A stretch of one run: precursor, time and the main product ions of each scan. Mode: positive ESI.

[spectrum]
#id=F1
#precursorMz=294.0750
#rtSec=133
#m/z (Th)	relative abundance
136.0626	100
254.0111	60
249.0405	47
253.0265	28
267.0513	25
212.0000	19
212.9846	18
221.0452	15
205.0507	12
194.9752	11

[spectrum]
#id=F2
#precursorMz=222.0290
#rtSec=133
#m/z (Th)	relative abundance
180.0650	100
152.0710	14
97.9679	14
207.0648	13
206.0816	11
181.0686	11
183.0239	9
124.0779	6
141.9583	6
140.9640	5

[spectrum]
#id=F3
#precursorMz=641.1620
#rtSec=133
#m/z (Th)	relative abundance
439.0793	100
591.1257	84
609.1409	65
547.1047	51
382.0621	35
573.1135	30
284.0209	29
625.2020	28
282.0050	26
422.0545	26

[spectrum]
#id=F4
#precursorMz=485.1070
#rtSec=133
#m/z (Th)	relative abundance
467.1492	100
442.1166	32
468.1512	22
442.1585	15
305.0932	12
441.1769	11
469.1576	11
441.1565	10
449.1407	10
382.0882	8

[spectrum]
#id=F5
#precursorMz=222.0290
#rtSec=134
#m/z (Th)	relative abundance
180.0657	100
162.0778	70
136.0628	25
189.0548	21
207.0654	18
204.0893	15
181.0693	11
152.0702	10
180.0904	9
206.0798	7

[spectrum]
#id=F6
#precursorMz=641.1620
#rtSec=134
#m/z (Th)	relative abundance
439.0786	100
609.1335	58
625.1970	57
541.1113	52
591.1282	51
547.1029	43
505.0897	37
573.1133	29
396.0708	27
278.0098	27

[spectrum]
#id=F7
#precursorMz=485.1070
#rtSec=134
#m/z (Th)	relative abundance
442.1118	100
384.0909	45
385.1399	38
140.0729	32
470.1599	23
470.1269	23
443.1109	22
274.1076	21
193.0493	16
401.9954	16

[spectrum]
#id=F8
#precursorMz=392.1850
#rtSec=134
#m/z (Th)	relative abundance
392.1889	100
238.0549	44
245.1144	38
220.1167	35
297.0841	27
351.0141	26
352.0941	26
309.1751	25
351.1398	23
166.0508	21

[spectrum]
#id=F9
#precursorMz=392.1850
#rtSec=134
#m/z (Th)	relative abundance
392.1872	100
352.0963	58
191.0212	36
86.0968	28
166.0571	27
351.1453	23
373.1702	21
219.1132	18
333.1211	17
239.0589	17

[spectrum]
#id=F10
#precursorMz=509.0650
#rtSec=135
#m/z (Th)	relative abundance
474.0488	100
193.0509	67
282.0067	56
456.0385	52
475.0530	28
263.9959	28
492.0615	27
430.0203	25
447.0498	25
266.0076	25

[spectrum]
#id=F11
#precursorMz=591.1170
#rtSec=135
#m/z (Th)	relative abundance
492.0591	100
466.0767	99
381.0744	97
459.1981	85
407.0518	74
572.1095	69
474.0467	67
420.0391	65
282.0069	63
503.0719	56

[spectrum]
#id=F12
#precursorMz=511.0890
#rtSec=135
#m/z (Th)	relative abundance
511.0931	100
266.0118	67
284.0146	50
475.0502	43
193.0506	39
431.0609	26
449.0652	21
476.0499	18
450.0682	17
194.0501	16

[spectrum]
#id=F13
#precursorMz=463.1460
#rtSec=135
#m/z (Th)	relative abundance
332.0766	100
349.1034	96
420.1639	81
422.1786	77
348.1088	49
365.1344	47
333.0793	26
351.1174	25
334.0904	21
421.1676	21

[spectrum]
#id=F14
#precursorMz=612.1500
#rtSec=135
#m/z (Th)	relative abundance
511.1010	100
593.1424	62
513.1078	46
439.0778	44
366.0647	37
512.1039	34
284.0211	33
594.1463	28
595.1472	18
266.0100	13

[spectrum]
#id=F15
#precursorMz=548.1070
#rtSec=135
#m/z (Th)	relative abundance
504.0970	100
394.0610	52
321.0418	35
529.1083	35
282.0067	31
505.1051	29
503.0974	28
284.0177	26
266.0077	24
458.0935	24

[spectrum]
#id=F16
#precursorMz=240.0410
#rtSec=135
#m/z (Th)	relative abundance
222.0706	100
208.0996	86
211.0551	55
194.0748	43
223.0451	30
224.1048	29
167.0480	28
207.0323	22
196.0290	21
221.9933	20

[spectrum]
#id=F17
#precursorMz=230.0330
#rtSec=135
#m/z (Th)	relative abundance
202.0869	100
203.0884	16
204.0983	10
188.1007	9
191.0270	8
137.0668	8
214.0715	8
92.0642	7
182.0372	7
188.0732	7

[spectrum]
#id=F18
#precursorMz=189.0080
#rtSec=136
#m/z (Th)	relative abundance
161.0566	100
161.0646	87
172.0388	73
133.0663	73
178.0583	45
105.0681	43
160.0749	36
150.0936	32
103.0498	30
174.0958	29

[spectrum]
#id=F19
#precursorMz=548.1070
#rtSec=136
#m/z (Th)	relative abundance
504.0922	100
394.0578	34
505.1001	33
321.0416	29
486.0864	29
529.1061	27
512.0932	24
266.0073	24
282.0064	23
506.0938	22

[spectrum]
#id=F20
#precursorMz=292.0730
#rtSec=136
#m/z (Th)	relative abundance
162.0760	100
204.0862	51
249.0336	36
222.1021	34
180.0862	30
234.0964	29
253.0297	28
247.0271	26
274.1058	24
276.1127	19

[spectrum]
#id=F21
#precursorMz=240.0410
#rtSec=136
#m/z (Th)	relative abundance
211.0565	100
156.0293	68
193.0470	60
226.0388	48
110.1008	39
180.0584	36
222.0188	33
179.0332	32
197.9329	32
129.1090	32

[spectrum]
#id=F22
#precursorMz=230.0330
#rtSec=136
#m/z (Th)	relative abundance
202.0892	100
202.0794	61
188.0454	23
198.0508	17
184.0773	15
204.0925	13
129.0676	12
188.0686	11
100.0775	10
117.0790	10

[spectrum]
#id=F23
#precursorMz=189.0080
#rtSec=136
#m/z (Th)	relative abundance
146.0609	100
130.0671	76
178.0458	75
105.0694	72
160.0363	71
152.0575	68
91.0523	59
150.0914	59
172.0337	51
147.0830	51

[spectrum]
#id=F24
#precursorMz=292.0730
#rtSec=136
#m/z (Th)	relative abundance
162.0774	100
222.0973	65
234.0958	56
274.1071	44
204.0892	40
85.0647	37
204.0674	33
218.0817	33
180.0921	28
235.0727	27

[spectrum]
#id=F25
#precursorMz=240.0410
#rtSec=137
#m/z (Th)	relative abundance
208.0986	100
215.0725	31
211.0630	26
199.0793	23
222.0733	22
143.0775	21
218.9933	21
225.0437	21
198.0774	19
180.0654	18

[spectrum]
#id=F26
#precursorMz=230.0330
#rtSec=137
#m/z (Th)	relative abundance
202.0867	100
174.0882	14
202.0539	11
215.0378	10
190.9885	8
165.0426	8
151.9852	7
132.0753	7
198.0893	7
159.0753	7

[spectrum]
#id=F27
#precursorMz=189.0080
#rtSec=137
#m/z (Th)	relative abundance
161.0626	100
136.0698	48
159.0418	45
162.0566	42
136.0813	38
145.9575	38
160.0803	35
171.0480	34
148.9116	33
160.0331	33

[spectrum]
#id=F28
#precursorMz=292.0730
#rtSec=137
#m/z (Th)	relative abundance
162.0754	100
166.0495	86
222.1013	81
201.0516	48
274.0643	46
204.0651	45
211.9986	44
274.1032	43
251.0104	42
253.0224	39

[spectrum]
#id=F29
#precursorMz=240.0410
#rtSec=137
#m/z (Th)	relative abundance
208.0965	100
194.0807	40
240.0401	20
193.0536	19
224.0300	16
222.0789	15
180.0775	15
221.0511	14
194.0891	13
199.0159	13

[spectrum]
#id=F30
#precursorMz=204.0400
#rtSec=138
#m/z (Th)	relative abundance
162.0781	100
148.0765	15
193.0753	11
163.0825	10
178.0482	7
192.0649	5
148.0652	5
193.0650	4

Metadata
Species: Lecanicillium psalliotae
Instrument: Xevo TQ MS
Sample: strain: H35; medium: brown rice
Project: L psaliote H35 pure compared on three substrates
